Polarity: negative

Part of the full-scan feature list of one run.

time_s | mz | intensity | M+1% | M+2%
748 | 172.832 | 8.1e1 | 14 | -
752 | 168.837 | 6.9e1 | - | -
765 | 172.833 | 8.0e1 | - | -
773 | 172.831 | 9.2e1 | 10 | -
773 | 168.838 | 6.8e1 | - | -
777 | 485.280 | 7.9e1 | - | -
777 | 168.836 | 7.2e1 | - | -
785 | 168.836 | 6.8e1 | - | -
789 | 485.281 | 9.0e1 | - | -
789 | 116.928 | 1.3e2 | - | -
790 | 263.164 | 1.1e2 | - | -
818 | 170.834 | 1.3e2 | - | -
826 | 134.881 | 6.4e1 | - | -
834 | 170.834 | 1.2e2 | - | -
840 | 172.831 | 1.1e2 | - | -
843 | 405.271 | 7.4e1 | 27 | -
854 | 168.837 | 9.4e1 | - | -
856 | 100.931 | 6.4e1 | - | -
873 | 172.831 | 1.1e2 | - | -
877 | 655.418 | 1.3e2 | 44 | 17
888 | 405.271 | 1.1e2 | 23 | -
892 | 168.837 | 8.0e1 | - | -
899 | 134.894 | 6.1e1 | - | -
901 | 405.270 | 1.2e2 | - | -
909 | 902.684 | 7.8e1 | 48 | -
911 | 887.694 | 6.0e1 | 78 | -
913 | 395.257 | 1.2e2 | - | -
915 | 168.836 | 6.8e1 | - | -
917 | 172.830 | 8.3e1 | - | -
920 | 888.681 | 5.9e1 | - | -
921 | 479.371 | 6.4e1 | - | -
922 | 172.833 | 7.5e1 | - | -
924 | 116.924 | 3.1e2 | - | -
924 | 117.926 | 6.1e1 | - | -
928 | 628.450 | 6.1e1 | - | -
929 | 683.514 | 6.3e1 | - | -
931 | 627.440 | 1.2e2 | - | -
934 | 887.684 | 1.0e2 | - | -
934 | 903.675 | 7.6e1 | - | -
938 | 887.693 | 1.1e2 | - | -
939 | 381.279 | 9.3e1 | 37 | -
943 | 405.267 | 1.7e2 | 26 | -
943 | 117.926 | 6.2e1 | - | -
944 | 481.329 | 6.2e1 | - | -
945 | 485.286 | 6.2e1 | - | -
946 | 405.270 | 1.7e2 | - | -
947 | 494.105 | 1.2e2 | - | -
949 | 492.108 | 1.2e2 | 31 | -
949 | 197.809 | 8.3e1 | - | -
950 | 888.691 | 9.2e1 | - | -
951 | 409.278 | 8.2e1 | - | -
952 | 915.694 | 6.4e1 | - | -
953 | 451.333 | 6.9e1 | - | -
956 | 199.850 | 6.6e1 | - | -
958 | 467.314 | 4.4e2 | 39 | 9
958 | 453.333 | 9.6e1 | - | -
961 | 395.280 | 6.1e1 | - | -
962 | 409.274 | 8.5e1 | 32 | -
962 | 655.509 | 2.0e2 | 52 | 19
963 | 902.678 | 2.5e2 | - | -
965 | 903.682 | 1.3e2 | - | -
966 | 424.374 | 8.3e1 | - | -
966 | 405.267 | 1.9e2 | - | -
967 | 424.379 | 7.6e1 | - | -
967 | 263.165 | 9.9e1 | - | -
967 | 915.695 | 9.4e1 | - | -
969 | 904.686 | 6.5e1 | - | -
969 | 656.518 | 6.1e1 | - | -
970 | 405.267 | 1.9e2 | - | -
970 | 846.617 | 6.2e1 | - | -
971 | 684.507 | 6.3e2 | - | -
972 | 481.329 | 1.5e2 | 41 | -
973 | 683.501 | 1.3e3 | - | -
973 | 685.509 | 2.0e2 | 32 | -
973 | 808.368 | 1.6e2 | 55 | 77
974 | 509.331 | 6.2e1 | 41 | -
974 | 627.434 | 7.0e1 | - | -
974 | 221.844 | 6.2e1 | - | -
975 | 697.499 | 6.3e1 | - | -
976 | 219.845 | 7.2e1 | - | -
977 | 873.669 | 6.8e1 | - | -
977 | 572.424 | 2.1e3 | 41 | 10
978 | 467.324 | 8.8e1 | - | -
978 | 845.606 | 9.3e1 | - | -
978 | 219.847 | 7.6e1 | - | -
978 | 453.332 | 6.3e1 | - | -
978 | 904.674 | 6.1e1 | - | -
979 | 451.335 | 8.7e1 | - | -
980 | 134.894 | 1.3e2 | - | -
980 | 495.338 | 1.3e2 | 36 | -
980 | 164.837 | 6.3e1 | - | -
980 | 917.688 | 6.1e1 | - | -
983 | 845.607 | 7.6e1 | - | -
983 | 885.672 | 5.8e1 | - | -
983 | 197.807 | 2.1e2 | - | -
983 | 873.677 | 8.4e1 | - | -
983 | 714.482 | 6.3e1 | - | -
984 | 888.684 | 1.0e2 | - | -
984 | 199.805 | 1.0e2 | - | -
984 | 481.330 | 1.0e2 | - | -
